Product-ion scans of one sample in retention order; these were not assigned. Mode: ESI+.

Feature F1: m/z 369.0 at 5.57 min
mz=307.5 int=22 | mz=317.5 int=18 | mz=327.5 int=18 | mz=328.5 int=25 | mz=338.5 int=56 | mz=347.5 int=31 | mz=348.5 int=100 | mz=349.0 int=21 | mz=357.5 int=59 | mz=358.0 int=18

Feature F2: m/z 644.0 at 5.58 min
mz=82.9 int=6 | mz=186.9 int=7 | mz=215.0 int=6 | mz=301.1 int=11 | mz=373.2 int=6 | mz=390.9 int=8 | mz=598.4 int=7 | mz=602.0 int=6 | mz=641.5 int=15 | mz=644.0 int=100

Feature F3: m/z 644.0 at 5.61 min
mz=171.0 int=5 | mz=210.0 int=5 | mz=430.4 int=7 | mz=453.8 int=6 | mz=480.0 int=6 | mz=602.0 int=8 | mz=622.0 int=7 | mz=641.0 int=11 | mz=641.5 int=7 | mz=644.0 int=100

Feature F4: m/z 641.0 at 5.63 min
mz=162.1 int=27 | mz=392.9 int=27 | mz=412.6 int=40 | mz=431.8 int=31 | mz=492.4 int=30 | mz=577.1 int=27 | mz=602.0 int=63 | mz=609.1 int=27 | mz=641.0 int=100 | mz=641.3 int=44

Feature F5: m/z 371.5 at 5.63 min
mz=297.5 int=37 | mz=298.5 int=35 | mz=307.5 int=21 | mz=337.5 int=21 | mz=338.5 int=36 | mz=339.0 int=21 | mz=347.5 int=67 | mz=348.5 int=100 | mz=357.5 int=47 | mz=358.0 int=33

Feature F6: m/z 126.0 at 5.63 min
mz=85.0 int=100 | mz=103.0 int=15 | mz=107.1 int=8 | mz=121.0 int=5 | mz=126.1 int=13 | mz=126.1 int=12

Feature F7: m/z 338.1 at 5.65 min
mz=106.1 int=27 | mz=133.0 int=26 | mz=155.0 int=25 | mz=192.1 int=27 | mz=194.9 int=26 | mz=214.9 int=32 | mz=258.8 int=27 | mz=278.3 int=27 | mz=283.1 int=35 | mz=338.1 int=100

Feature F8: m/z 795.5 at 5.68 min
mz=155.1 int=3 | mz=301.6 int=3 | mz=527.1 int=3 | mz=602.0 int=4 | mz=638.9 int=5 | mz=691.5 int=3 | mz=728.7 int=3 | mz=753.0 int=3 | mz=795.5 int=7 | mz=795.5 int=100

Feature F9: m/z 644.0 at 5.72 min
mz=249.6 int=5 | mz=270.8 int=5 | mz=317.1 int=6 | mz=524.4 int=5 | mz=562.5 int=5 | mz=602.0 int=8 | mz=615.3 int=5 | mz=641.0 int=10 | mz=641.5 int=6 | mz=644.0 int=100

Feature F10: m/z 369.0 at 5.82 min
mz=247.9 int=24 | mz=297.5 int=26 | mz=308.5 int=20 | mz=317.5 int=20 | mz=328.5 int=20 | mz=338.5 int=72 | mz=339.5 int=20 | mz=347.5 int=21 | mz=348.5 int=100 | mz=357.5 int=55

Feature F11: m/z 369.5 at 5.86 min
mz=247.9 int=21 | mz=264.5 int=16 | mz=276.5 int=20 | mz=297.5 int=28 | mz=317.5 int=24 | mz=328.5 int=26 | mz=338.5 int=37 | mz=347.5 int=29 | mz=348.5 int=100 | mz=357.5 int=48

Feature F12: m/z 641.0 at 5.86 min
mz=224.9 int=33 | mz=282.5 int=46 | mz=325.6 int=38 | mz=456.0 int=38 | mz=582.0 int=64 | mz=597.0 int=37 | mz=602.0 int=38 | mz=603.0 int=41 | mz=622.0 int=35 | mz=641.0 int=100

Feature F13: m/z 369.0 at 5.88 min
mz=318.0 int=11 | mz=327.5 int=15 | mz=328.0 int=14 | mz=328.5 int=40 | mz=338.5 int=32 | mz=347.5 int=21 | mz=348.5 int=100 | mz=349.0 int=16 | mz=357.5 int=60 | mz=366.5 int=11

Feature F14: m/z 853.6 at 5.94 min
mz=192.9 int=11 | mz=227.1 int=9 | mz=269.0 int=9 | mz=300.1 int=10 | mz=463.8 int=13 | mz=475.0 int=10 | mz=503.6 int=9 | mz=676.0 int=12 | mz=742.0 int=9 | mz=853.6 int=100

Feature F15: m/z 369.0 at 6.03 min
mz=277.5 int=12 | mz=296.5 int=15 | mz=297.5 int=18 | mz=317.5 int=26 | mz=337.5 int=33 | mz=338.5 int=56 | mz=347.5 int=30 | mz=348.5 int=100 | mz=357.5 int=66 | mz=369.4 int=12

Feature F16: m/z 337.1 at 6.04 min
mz=110.1 int=7 | mz=165.2 int=10 | mz=172.1 int=8 | mz=173.1 int=9 | mz=180.0 int=9 | mz=224.9 int=7 | mz=262.4 int=6 | mz=332.2 int=8 | mz=337.1 int=14 | mz=337.1 int=100

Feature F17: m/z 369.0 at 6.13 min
mz=297.5 int=38 | mz=318.5 int=22 | mz=337.5 int=48 | mz=338.5 int=29 | mz=339.5 int=22 | mz=347.5 int=12 | mz=348.5 int=100 | mz=349.0 int=25 | mz=357.5 int=19 | mz=360.0 int=13

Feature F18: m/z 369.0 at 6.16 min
mz=245.9 int=18 | mz=247.9 int=24 | mz=297.5 int=23 | mz=307.5 int=27 | mz=318.5 int=18 | mz=338.5 int=37 | mz=347.5 int=26 | mz=348.5 int=100 | mz=349.0 int=23 | mz=357.5 int=74

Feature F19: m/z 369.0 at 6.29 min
mz=247.9 int=17 | mz=285.5 int=12 | mz=286.5 int=13 | mz=328.5 int=18 | mz=337.5 int=15 | mz=338.5 int=43 | mz=347.5 int=16 | mz=348.5 int=100 | mz=349.0 int=32 | mz=357.5 int=48

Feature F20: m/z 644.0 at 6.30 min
mz=86.1 int=4 | mz=111.0 int=4 | mz=197.5 int=4 | mz=322.0 int=4 | mz=357.5 int=5 | mz=436.3 int=4 | mz=641.0 int=6 | mz=641.5 int=4 | mz=644.0 int=12 | mz=644.0 int=100

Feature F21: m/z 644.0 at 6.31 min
mz=207.0 int=5 | mz=422.2 int=8 | mz=466.5 int=7 | mz=602.0 int=8 | mz=602.1 int=6 | mz=626.6 int=7 | mz=641.0 int=12 | mz=641.5 int=7 | mz=644.0 int=13 | mz=644.0 int=100

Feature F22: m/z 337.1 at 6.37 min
mz=140.1 int=7 | mz=211.1 int=10 | mz=227.2 int=7 | mz=231.0 int=7 | mz=232.1 int=13 | mz=238.0 int=14 | mz=252.9 int=14 | mz=308.0 int=10 | mz=314.0 int=10 | mz=337.1 int=100

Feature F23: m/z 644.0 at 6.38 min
mz=247.5 int=10 | mz=292.0 int=9 | mz=317.1 int=9 | mz=384.6 int=9 | mz=541.0 int=10 | mz=602.0 int=12 | mz=623.5 int=10 | mz=641.0 int=31 | mz=643.9 int=16 | mz=644.0 int=100

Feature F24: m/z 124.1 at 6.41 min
mz=117.0 int=8 | mz=124.1 int=100

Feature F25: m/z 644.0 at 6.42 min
mz=89.1 int=7 | mz=182.7 int=14 | mz=267.1 int=7 | mz=350.0 int=8 | mz=507.5 int=10 | mz=560.7 int=7 | mz=593.5 int=7 | mz=617.2 int=7 | mz=643.9 int=11 | mz=644.0 int=100

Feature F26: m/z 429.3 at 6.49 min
mz=240.9 int=8 | mz=307.0 int=9 | mz=341.1 int=8 | mz=353.2 int=10 | mz=369.0 int=14 | mz=391.0 int=12 | mz=404.1 int=8 | mz=421.1 int=9 | mz=429.2 int=11 | mz=429.3 int=100

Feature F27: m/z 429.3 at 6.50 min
mz=188.0 int=8 | mz=241.8 int=8 | mz=249.0 int=7 | mz=283.9 int=8 | mz=344.0 int=9 | mz=364.8 int=7 | mz=386.1 int=8 | mz=408.5 int=11 | mz=409.0 int=9 | mz=429.3 int=100

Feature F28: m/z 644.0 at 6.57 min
mz=205.0 int=9 | mz=225.0 int=10 | mz=256.5 int=10 | mz=278.8 int=12 | mz=299.3 int=16 | mz=319.7 int=10 | mz=574.0 int=8 | mz=598.0 int=8 | mz=641.0 int=12 | mz=644.0 int=100

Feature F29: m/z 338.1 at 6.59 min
mz=80.9 int=20 | mz=108.4 int=30 | mz=119.1 int=18 | mz=123.0 int=25 | mz=158.9 int=21 | mz=210.1 int=20 | mz=242.9 int=18 | mz=259.2 int=23 | mz=333.0 int=17 | mz=338.1 int=100

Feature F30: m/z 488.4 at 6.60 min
mz=121.0 int=22 | mz=142.0 int=28 | mz=193.1 int=28 | mz=240.9 int=24 | mz=308.0 int=24 | mz=319.2 int=22 | mz=383.2 int=25 | mz=385.6 int=30 | mz=463.1 int=29 | mz=488.4 int=100

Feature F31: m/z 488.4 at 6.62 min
mz=111.1 int=45 | mz=242.9 int=34 | mz=265.1 int=32 | mz=300.3 int=54 | mz=311.1 int=42 | mz=313.3 int=32 | mz=347.5 int=34 | mz=471.3 int=38 | mz=485.8 int=34 | mz=488.4 int=100

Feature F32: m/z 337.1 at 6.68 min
mz=143.0 int=10 | mz=207.0 int=8 | mz=247.0 int=5 | mz=266.8 int=8 | mz=276.9 int=5 | mz=290.9 int=6 | mz=335.3 int=10 | mz=337.1 int=11 | mz=337.1 int=100

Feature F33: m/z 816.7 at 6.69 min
mz=77.3 int=6 | mz=184.1 int=100 | mz=356.6 int=5 | mz=530.3 int=5 | mz=553.5 int=8 | mz=648.8 int=6 | mz=774.0 int=5 | mz=813.6 int=7 | mz=816.5 int=5 | mz=816.7 int=22

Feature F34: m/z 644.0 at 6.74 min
mz=246.9 int=5 | mz=436.0 int=5 | mz=454.2 int=5 | mz=490.9 int=6 | mz=494.9 int=5 | mz=557.1 int=5 | mz=578.8 int=5 | mz=625.1 int=7 | mz=642.4 int=5 | mz=644.0 int=100

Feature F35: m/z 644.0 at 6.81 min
mz=168.0 int=9 | mz=420.0 int=8 | mz=448.8 int=8 | mz=448.9 int=8 | mz=459.8 int=10 | mz=498.8 int=8 | mz=541.1 int=9 | mz=584.9 int=8 | mz=641.0 int=8 | mz=644.0 int=100

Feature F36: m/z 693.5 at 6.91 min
mz=201.1 int=9 | mz=326.3 int=11 | mz=446.1 int=15 | mz=550.5 int=10 | mz=551.5 int=10 | mz=552.5 int=16 | mz=552.5 int=100 | mz=553.5 int=37 | mz=691.5 int=10 | mz=693.6 int=21

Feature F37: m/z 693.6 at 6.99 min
mz=123.1 int=9 | mz=184.1 int=10 | mz=207.0 int=9 | mz=552.5 int=100 | mz=553.5 int=28 | mz=554.5 int=12 | mz=555.6 int=14 | mz=622.0 int=10 | mz=676.6 int=11 | mz=693.5 int=29

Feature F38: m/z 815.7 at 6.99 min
mz=184.1 int=100 | mz=185.1 int=5 | mz=389.2 int=4 | mz=436.8 int=4 | mz=552.5 int=9 | mz=724.8 int=5 | mz=767.6 int=4 | mz=813.7 int=4 | mz=815.6 int=4 | mz=815.7 int=34

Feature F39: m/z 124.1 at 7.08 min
mz=83.1 int=5 | mz=85.0 int=5 | mz=124.1 int=100

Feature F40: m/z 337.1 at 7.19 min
mz=81.1 int=5 | mz=203.0 int=6 | mz=214.9 int=5 | mz=227.1 int=5 | mz=308.9 int=6 | mz=316.3 int=5 | mz=337.0 int=5 | mz=337.1 int=100

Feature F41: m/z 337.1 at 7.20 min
mz=91.0 int=5 | mz=108.0 int=6 | mz=226.9 int=5 | mz=242.9 int=5 | mz=257.0 int=5 | mz=280.9 int=5 | mz=290.2 int=10 | mz=303.2 int=9 | mz=337.1 int=100

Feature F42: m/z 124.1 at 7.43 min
mz=83.1 int=14 | mz=84.1 int=5 | mz=96.0 int=5 | mz=117.0 int=14 | mz=124.1 int=100

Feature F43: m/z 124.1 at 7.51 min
mz=83.1 int=8 | mz=84.0 int=8 | mz=84.1 int=10 | mz=123.7 int=7 | mz=124.0 int=5 | mz=124.1 int=100

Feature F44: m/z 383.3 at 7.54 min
mz=181.1 int=14 | mz=191.0 int=11 | mz=241.1 int=8 | mz=247.0 int=10 | mz=274.9 int=11 | mz=280.6 int=7 | mz=338.4 int=9 | mz=383.2 int=11 | mz=383.3 int=100 | mz=383.4 int=10

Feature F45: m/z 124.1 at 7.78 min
mz=116.0 int=20 | mz=124.1 int=100

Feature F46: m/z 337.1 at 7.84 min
mz=80.9 int=5 | mz=97.1 int=6 | mz=99.5 int=11 | mz=121.1 int=6 | mz=151.2 int=8 | mz=321.0 int=5 | mz=335.2 int=6 | mz=337.0 int=5 | mz=337.1 int=100 | mz=337.2 int=5

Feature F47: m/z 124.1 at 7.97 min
mz=117.0 int=5 | mz=124.1 int=100

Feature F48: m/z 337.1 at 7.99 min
mz=145.0 int=10 | mz=171.9 int=7 | mz=184.9 int=10 | mz=216.9 int=6 | mz=223.9 int=9 | mz=236.1 int=8 | mz=251.0 int=6 | mz=256.3 int=8 | mz=269.1 int=7 | mz=337.1 int=100

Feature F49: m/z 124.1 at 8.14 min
mz=123.0 int=4 | mz=123.1 int=12 | mz=124.0 int=3 | mz=124.1 int=100

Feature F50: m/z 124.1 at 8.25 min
mz=83.1 int=2 | mz=95.5 int=4 | mz=97.1 int=3 | mz=107.1 int=4 | mz=113.1 int=4 | mz=117.0 int=4 | mz=124.0 int=3 | mz=124.1 int=100

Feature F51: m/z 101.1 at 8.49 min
mz=89.0 int=8 | mz=101.0 int=11 | mz=101.1 int=100

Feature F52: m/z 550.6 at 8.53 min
mz=81.0 int=7 | mz=176.0 int=10 | mz=280.3 int=8 | mz=282.3 int=9 | mz=284.8 int=9 | mz=298.3 int=15 | mz=299.2 int=10 | mz=300.3 int=9 | mz=548.1 int=8 | mz=550.6 int=100

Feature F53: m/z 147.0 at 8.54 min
mz=78.9 int=3 | mz=124.0 int=100 | mz=125.0 int=5 | mz=132.0 int=5 | mz=134.0 int=13 | mz=138.0 int=3 | mz=147.0 int=51

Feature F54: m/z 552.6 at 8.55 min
mz=80.9 int=9 | mz=91.0 int=15 | mz=212.1 int=9 | mz=216.9 int=7 | mz=284.8 int=10 | mz=298.3 int=10 | mz=299.3 int=21 | mz=550.4 int=8 | mz=550.6 int=100 | mz=552.7 int=8

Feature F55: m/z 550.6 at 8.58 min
mz=88.8 int=8 | mz=117.1 int=6 | mz=265.0 int=6 | mz=384.7 int=10 | mz=535.2 int=6 | mz=548.1 int=7 | mz=550.5 int=8 | mz=550.6 int=7 | mz=550.6 int=100 | mz=550.7 int=8

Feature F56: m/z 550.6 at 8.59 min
mz=190.9 int=11 | mz=296.3 int=17 | mz=296.3 int=9 | mz=298.3 int=18 | mz=384.7 int=8 | mz=387.3 int=9 | mz=494.0 int=11 | mz=548.4 int=8 | mz=550.6 int=9 | mz=550.6 int=100

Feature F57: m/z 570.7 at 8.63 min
mz=140.1 int=10 | mz=185.9 int=16 | mz=201.0 int=43 | mz=249.1 int=11 | mz=267.2 int=13 | mz=284.8 int=14 | mz=353.8 int=13 | mz=383.3 int=12 | mz=570.7 int=78 | mz=571.1 int=100

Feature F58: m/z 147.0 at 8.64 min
mz=105.0 int=10 | mz=107.1 int=8 | mz=122.0 int=12 | mz=123.9 int=6 | mz=124.0 int=100 | mz=130.0 int=5 | mz=147.0 int=25

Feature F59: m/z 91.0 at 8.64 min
mz=84.0 int=100 | mz=88.0 int=93

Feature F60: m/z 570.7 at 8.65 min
mz=91.0 int=12 | mz=286.5 int=11 | mz=313.3 int=11 | mz=336.9 int=12 | mz=342.8 int=14 | mz=358.7 int=9 | mz=369.8 int=10 | mz=482.8 int=10 | mz=570.7 int=76 | mz=571.1 int=100

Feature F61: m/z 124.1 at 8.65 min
mz=76.0 int=1 | mz=83.1 int=2 | mz=84.0 int=1 | mz=105.0 int=1 | mz=120.0 int=1 | mz=124.0 int=3 | mz=124.0 int=5 | mz=124.1 int=100

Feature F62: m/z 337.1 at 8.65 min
mz=80.9 int=8 | mz=169.0 int=17 | mz=183.2 int=9 | mz=199.2 int=9 | mz=205.2 int=8 | mz=218.9 int=8 | mz=243.9 int=8 | mz=337.0 int=8 | mz=337.1 int=100 | mz=337.2 int=10

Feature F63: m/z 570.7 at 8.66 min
mz=91.0 int=15 | mz=107.0 int=9 | mz=184.9 int=12 | mz=363.9 int=8 | mz=370.9 int=9 | mz=414.8 int=13 | mz=482.9 int=10 | mz=570.4 int=17 | mz=570.7 int=83 | mz=571.1 int=100

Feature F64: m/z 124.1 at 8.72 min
mz=83.1 int=3 | mz=84.0 int=1 | mz=116.0 int=1 | mz=117.0 int=1 | mz=120.0 int=1 | mz=123.9 int=1 | mz=124.0 int=1 | mz=124.0 int=3 | mz=124.1 int=100

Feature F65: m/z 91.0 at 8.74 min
mz=88.0 int=100 | mz=88.5 int=94

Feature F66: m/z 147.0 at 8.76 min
mz=105.1 int=3 | mz=107.1 int=5 | mz=122.0 int=7 | mz=123.0 int=4 | mz=123.9 int=3 | mz=124.0 int=100 | mz=124.3 int=4 | mz=134.0 int=12 | mz=147.0 int=36 | mz=147.1 int=3

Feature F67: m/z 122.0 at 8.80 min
mz=120.0 int=18 | mz=122.0 int=100 | mz=122.1 int=29 | mz=122.1 int=14

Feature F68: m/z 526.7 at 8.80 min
mz=80.9 int=12 | mz=91.0 int=16 | mz=128.9 int=9 | mz=184.9 int=34 | mz=190.9 int=100 | mz=227.0 int=23 | mz=271.3 int=9 | mz=324.8 int=13 | mz=523.5 int=10 | mz=523.6 int=14

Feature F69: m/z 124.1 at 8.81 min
mz=83.1 int=12 | mz=95.0 int=1 | mz=117.0 int=2 | mz=124.0 int=1 | mz=124.0 int=2 | mz=124.0 int=3 | mz=124.1 int=100 | mz=124.2 int=1

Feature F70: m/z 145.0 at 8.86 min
mz=117.0 int=5 | mz=122.0 int=100 | mz=132.0 int=15 | mz=145.0 int=26

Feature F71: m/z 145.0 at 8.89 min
mz=101.7 int=2 | mz=115.0 int=2 | mz=122.0 int=100 | mz=123.0 int=5 | mz=124.0 int=3 | mz=132.0 int=12 | mz=145.0 int=25

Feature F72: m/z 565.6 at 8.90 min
mz=281.3 int=11 | mz=282.3 int=89 | mz=283.3 int=19 | mz=299.3 int=18 | mz=309.3 int=20 | mz=310.3 int=73 | mz=311.3 int=22 | mz=327.3 int=8 | mz=352.8 int=8 | mz=565.6 int=100

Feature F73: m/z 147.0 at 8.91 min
mz=122.0 int=5 | mz=122.9 int=6 | mz=123.0 int=10 | mz=124.0 int=100 | mz=125.0 int=8 | mz=134.0 int=8 | mz=147.0 int=4 | mz=147.0 int=35

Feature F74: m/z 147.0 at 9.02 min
mz=80.9 int=2 | mz=82.9 int=2 | mz=104.0 int=2 | mz=106.0 int=4 | mz=122.0 int=5 | mz=124.0 int=100 | mz=125.0 int=3 | mz=132.0 int=3 | mz=134.0 int=15 | mz=147.0 int=26

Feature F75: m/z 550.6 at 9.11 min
mz=91.0 int=15 | mz=184.9 int=5 | mz=190.9 int=7 | mz=208.9 int=5 | mz=216.9 int=9 | mz=227.0 int=12 | mz=229.7 int=5 | mz=298.3 int=10 | mz=491.2 int=6 | mz=550.6 int=100

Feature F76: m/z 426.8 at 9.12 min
mz=91.0 int=100 | mz=159.0 int=9 | mz=190.9 int=14 | mz=226.9 int=7 | mz=227.0 int=24 | mz=242.8 int=9 | mz=259.1 int=7 | mz=284.8 int=7 | mz=285.8 int=6 | mz=310.8 int=7

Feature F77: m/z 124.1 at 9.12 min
mz=83.1 int=1 | mz=84.1 int=1 | mz=105.3 int=1 | mz=107.1 int=1 | mz=116.0 int=1 | mz=124.0 int=8 | mz=124.1 int=3 | mz=124.1 int=100

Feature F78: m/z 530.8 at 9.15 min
mz=91.0 int=18 | mz=159.0 int=8 | mz=184.9 int=12 | mz=190.9 int=15 | mz=191.9 int=10 | mz=227.0 int=100 | mz=243.0 int=4 | mz=294.9 int=5 | mz=362.9 int=5 | mz=394.9 int=4

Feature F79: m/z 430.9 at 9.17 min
mz=80.9 int=10 | mz=85.1 int=9 | mz=91.0 int=47 | mz=184.9 int=14 | mz=227.0 int=100 | mz=228.0 int=12 | mz=336.3 int=8 | mz=363.0 int=8 | mz=429.3 int=12 | mz=429.3 int=7

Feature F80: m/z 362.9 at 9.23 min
mz=82.9 int=8 | mz=91.0 int=100 | mz=159.0 int=78 | mz=182.9 int=8 | mz=226.9 int=8 | mz=227.0 int=70 | mz=227.9 int=10 | mz=245.1 int=8 | mz=295.1 int=8 | mz=363.2 int=12

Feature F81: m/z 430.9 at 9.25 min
mz=82.9 int=7 | mz=91.0 int=17 | mz=159.0 int=27 | mz=184.9 int=9 | mz=186.9 int=8 | mz=189.1 int=6 | mz=227.0 int=100 | mz=252.9 int=8 | mz=429.3 int=12 | mz=431.3 int=7

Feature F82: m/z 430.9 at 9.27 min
mz=91.0 int=43 | mz=159.0 int=27 | mz=165.2 int=10 | mz=184.9 int=11 | mz=226.9 int=100 | mz=252.9 int=10 | mz=320.9 int=11 | mz=367.0 int=8 | mz=429.3 int=11 | mz=431.0 int=9

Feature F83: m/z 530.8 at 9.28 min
mz=91.0 int=17 | mz=140.1 int=6 | mz=159.0 int=33 | mz=190.9 int=8 | mz=191.9 int=6 | mz=195.6 int=6 | mz=226.9 int=6 | mz=227.0 int=100 | mz=352.9 int=6 | mz=391.2 int=9

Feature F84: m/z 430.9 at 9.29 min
mz=91.0 int=22 | mz=159.0 int=11 | mz=177.0 int=7 | mz=184.9 int=13 | mz=185.9 int=7 | mz=226.9 int=8 | mz=227.0 int=100 | mz=428.3 int=6 | mz=429.3 int=23 | mz=429.3 int=12

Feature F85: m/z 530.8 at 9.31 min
mz=91.0 int=26 | mz=159.0 int=24 | mz=190.9 int=14 | mz=191.9 int=8 | mz=227.0 int=100 | mz=228.0 int=8 | mz=342.8 int=8 | mz=362.9 int=16 | mz=436.9 int=8 | mz=531.2 int=9

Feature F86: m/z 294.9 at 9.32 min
mz=91.0 int=100 | mz=159.0 int=76 | mz=160.0 int=6 | mz=161.0 int=6 | mz=227.0 int=48 | mz=228.0 int=6 | mz=277.2 int=6 | mz=293.2 int=11 | mz=295.1 int=11 | mz=295.2 int=8

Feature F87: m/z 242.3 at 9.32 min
mz=85.1 int=10 | mz=91.0 int=6 | mz=122.2 int=4 | mz=184.9 int=7 | mz=191.0 int=4 | mz=192.9 int=4 | mz=210.9 int=4 | mz=236.9 int=4 | mz=242.2 int=5 | mz=242.3 int=100

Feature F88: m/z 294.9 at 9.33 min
mz=91.0 int=100 | mz=95.1 int=9 | mz=139.9 int=9 | mz=158.1 int=10 | mz=159.0 int=78 | mz=184.9 int=6 | mz=226.9 int=6 | mz=227.0 int=71 | mz=235.3 int=6 | mz=249.0 int=6

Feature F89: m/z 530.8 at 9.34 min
mz=91.0 int=27 | mz=159.0 int=54 | mz=191.0 int=17 | mz=191.9 int=12 | mz=224.0 int=8 | mz=227.0 int=100 | mz=268.0 int=7 | mz=275.9 int=7 | mz=329.2 int=7 | mz=362.9 int=8

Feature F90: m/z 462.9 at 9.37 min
mz=91.0 int=62 | mz=103.0 int=8 | mz=127.9 int=8 | mz=159.0 int=90 | mz=184.9 int=19 | mz=227.0 int=100 | mz=252.9 int=9 | mz=294.9 int=9 | mz=296.9 int=8 | mz=398.0 int=10

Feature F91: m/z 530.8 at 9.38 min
mz=91.0 int=36 | mz=127.1 int=6 | mz=159.0 int=30 | mz=208.9 int=6 | mz=227.0 int=100 | mz=309.1 int=6 | mz=346.8 int=7 | mz=352.8 int=7 | mz=362.9 int=6 | mz=394.8 int=7

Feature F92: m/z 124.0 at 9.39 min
mz=83.1 int=2 | mz=124.0 int=7 | mz=124.1 int=100

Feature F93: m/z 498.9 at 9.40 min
mz=91.0 int=39 | mz=159.0 int=36 | mz=184.9 int=31 | mz=227.0 int=100 | mz=252.9 int=10 | mz=302.8 int=11 | mz=320.9 int=11 | mz=326.9 int=10 | mz=362.9 int=22 | mz=429.0 int=13

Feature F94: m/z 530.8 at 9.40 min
mz=91.0 int=20 | mz=116.0 int=4 | mz=123.0 int=3 | mz=159.0 int=22 | mz=190.9 int=10 | mz=200.9 int=4 | mz=226.8 int=4 | mz=227.0 int=100 | mz=227.8 int=3 | mz=493.0 int=4

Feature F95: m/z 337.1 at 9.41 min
mz=80.9 int=6 | mz=83.1 int=8 | mz=173.9 int=5 | mz=199.1 int=11 | mz=200.9 int=5 | mz=201.0 int=5 | mz=208.9 int=6 | mz=269.0 int=5 | mz=270.9 int=6 | mz=337.1 int=100

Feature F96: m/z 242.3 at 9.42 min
mz=85.1 int=11 | mz=105.0 int=7 | mz=108.0 int=15 | mz=111.6 int=11 | mz=152.1 int=6 | mz=176.0 int=6 | mz=184.9 int=8 | mz=242.1 int=14 | mz=242.2 int=7 | mz=242.3 int=100

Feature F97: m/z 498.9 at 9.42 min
mz=91.0 int=8 | mz=91.0 int=18 | mz=159.0 int=42 | mz=177.0 int=8 | mz=184.9 int=17 | mz=227.0 int=100 | mz=286.8 int=8 | mz=362.9 int=9 | mz=403.3 int=8 | mz=496.3 int=8

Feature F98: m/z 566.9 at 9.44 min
mz=91.0 int=36 | mz=200.9 int=14 | mz=227.0 int=100 | mz=282.3 int=14 | mz=294.9 int=13 | mz=362.9 int=20 | mz=430.9 int=15 | mz=564.6 int=12 | mz=564.7 int=15 | mz=565.1 int=11

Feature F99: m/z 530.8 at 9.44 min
mz=91.0 int=62 | mz=121.0 int=6 | mz=130.0 int=6 | mz=159.0 int=27 | mz=184.9 int=7 | mz=201.0 int=5 | mz=227.0 int=100 | mz=229.0 int=6 | mz=326.9 int=9 | mz=362.9 int=8

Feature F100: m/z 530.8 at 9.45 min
mz=91.0 int=46 | mz=159.0 int=42 | mz=190.9 int=8 | mz=191.0 int=8 | mz=209.9 int=7 | mz=227.0 int=100 | mz=228.9 int=8 | mz=323.0 int=7 | mz=362.9 int=9 | mz=461.3 int=10

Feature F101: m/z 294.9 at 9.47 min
mz=91.0 int=68 | mz=126.1 int=4 | mz=155.0 int=5 | mz=159.0 int=100 | mz=178.0 int=5 | mz=181.2 int=5 | mz=227.0 int=48 | mz=227.0 int=4 | mz=235.1 int=5 | mz=295.2 int=8

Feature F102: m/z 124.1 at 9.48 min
mz=82.8 int=1 | mz=83.1 int=1 | mz=116.0 int=1 | mz=124.0 int=5 | mz=124.1 int=2 | mz=124.1 int=100

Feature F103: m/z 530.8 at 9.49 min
mz=91.0 int=4 | mz=91.0 int=20 | mz=159.0 int=36 | mz=184.9 int=9 | mz=226.9 int=4 | mz=227.0 int=100 | mz=295.9 int=4 | mz=321.2 int=4 | mz=326.9 int=5 | mz=416.9 int=4

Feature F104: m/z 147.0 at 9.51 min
mz=81.4 int=4 | mz=104.0 int=3 | mz=123.0 int=8 | mz=124.0 int=100 | mz=124.0 int=2 | mz=125.0 int=3 | mz=134.0 int=22 | mz=135.0 int=2 | mz=147.0 int=27

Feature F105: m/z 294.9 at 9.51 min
mz=91.0 int=74 | mz=105.0 int=6 | mz=159.0 int=100 | mz=182.9 int=5 | mz=226.9 int=4 | mz=227.0 int=70 | mz=228.0 int=9 | mz=293.2 int=4 | mz=295.0 int=4 | mz=295.1 int=5

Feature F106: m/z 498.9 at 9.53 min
mz=90.8 int=10 | mz=91.0 int=14 | mz=159.0 int=24 | mz=182.9 int=8 | mz=184.9 int=10 | mz=190.9 int=9 | mz=226.9 int=11 | mz=227.0 int=100 | mz=284.8 int=9 | mz=362.9 int=10

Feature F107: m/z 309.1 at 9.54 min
mz=108.0 int=6 | mz=161.1 int=10 | mz=184.0 int=12 | mz=184.9 int=8 | mz=191.9 int=6 | mz=250.1 int=5 | mz=309.1 int=100 | mz=309.2 int=9

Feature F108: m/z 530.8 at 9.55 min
mz=91.0 int=19 | mz=159.0 int=24 | mz=184.9 int=5 | mz=190.9 int=4 | mz=227.0 int=100 | mz=228.0 int=6 | mz=294.9 int=5 | mz=362.9 int=7 | mz=465.0 int=6 | mz=530.8 int=4

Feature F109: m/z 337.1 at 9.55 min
mz=91.0 int=7 | mz=121.1 int=6 | mz=127.2 int=11 | mz=135.0 int=10 | mz=152.0 int=8 | mz=201.0 int=13 | mz=293.0 int=6 | mz=336.9 int=7 | mz=337.1 int=12 | mz=337.1 int=100

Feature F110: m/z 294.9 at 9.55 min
mz=91.0 int=100 | mz=92.0 int=4 | mz=145.1 int=5 | mz=159.0 int=65 | mz=159.6 int=3 | mz=167.2 int=4 | mz=201.0 int=4 | mz=227.0 int=33 | mz=254.3 int=4 | mz=293.2 int=3

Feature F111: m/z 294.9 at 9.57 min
mz=80.9 int=5 | mz=91.0 int=100 | mz=91.6 int=4 | mz=159.0 int=80 | mz=160.0 int=4 | mz=227.0 int=65 | mz=227.4 int=5 | mz=279.3 int=6 | mz=293.2 int=5 | mz=295.2 int=8

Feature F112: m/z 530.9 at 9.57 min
mz=91.0 int=24 | mz=123.1 int=3 | mz=157.0 int=3 | mz=159.0 int=27 | mz=181.7 int=3 | mz=226.9 int=6 | mz=227.0 int=100 | mz=228.0 int=9 | mz=326.9 int=4 | mz=367.0 int=3

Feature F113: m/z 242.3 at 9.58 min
mz=85.1 int=5 | mz=91.0 int=3 | mz=108.0 int=5 | mz=118.0 int=4 | mz=161.1 int=5 | mz=172.5 int=4 | mz=173.0 int=8 | mz=174.1 int=8 | mz=242.3 int=4 | mz=242.3 int=100

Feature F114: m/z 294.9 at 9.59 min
mz=90.3 int=4 | mz=91.0 int=85 | mz=91.1 int=4 | mz=92.0 int=5 | mz=159.0 int=100 | mz=181.2 int=5 | mz=221.1 int=4 | mz=227.0 int=98 | mz=228.0 int=12 | mz=293.1 int=11

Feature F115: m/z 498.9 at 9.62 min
mz=91.0 int=41 | mz=159.0 int=42 | mz=180.1 int=6 | mz=227.0 int=100 | mz=229.0 int=7 | mz=252.9 int=6 | mz=294.9 int=8 | mz=319.1 int=7 | mz=329.2 int=6 | mz=362.9 int=11

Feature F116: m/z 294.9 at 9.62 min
mz=91.0 int=100 | mz=92.0 int=3 | mz=130.0 int=4 | mz=154.0 int=3 | mz=159.0 int=63 | mz=161.0 int=6 | mz=226.9 int=3 | mz=227.0 int=38 | mz=247.1 int=3 | mz=295.1 int=3

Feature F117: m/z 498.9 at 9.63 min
mz=91.0 int=17 | mz=159.0 int=23 | mz=180.9 int=6 | mz=191.9 int=7 | mz=227.0 int=100 | mz=294.9 int=6 | mz=320.9 int=7 | mz=346.1 int=5 | mz=362.9 int=16 | mz=430.9 int=9

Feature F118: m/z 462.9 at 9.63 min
mz=91.0 int=57 | mz=159.0 int=57 | mz=227.0 int=100 | mz=228.0 int=4 | mz=257.0 int=4 | mz=258.1 int=5 | mz=311.1 int=5 | mz=381.0 int=4 | mz=393.0 int=5 | mz=398.9 int=4

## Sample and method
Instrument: impact
Run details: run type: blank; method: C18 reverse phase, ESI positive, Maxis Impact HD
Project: Malawi Legume Study
Keywords: Stool, metabolomics
Accession: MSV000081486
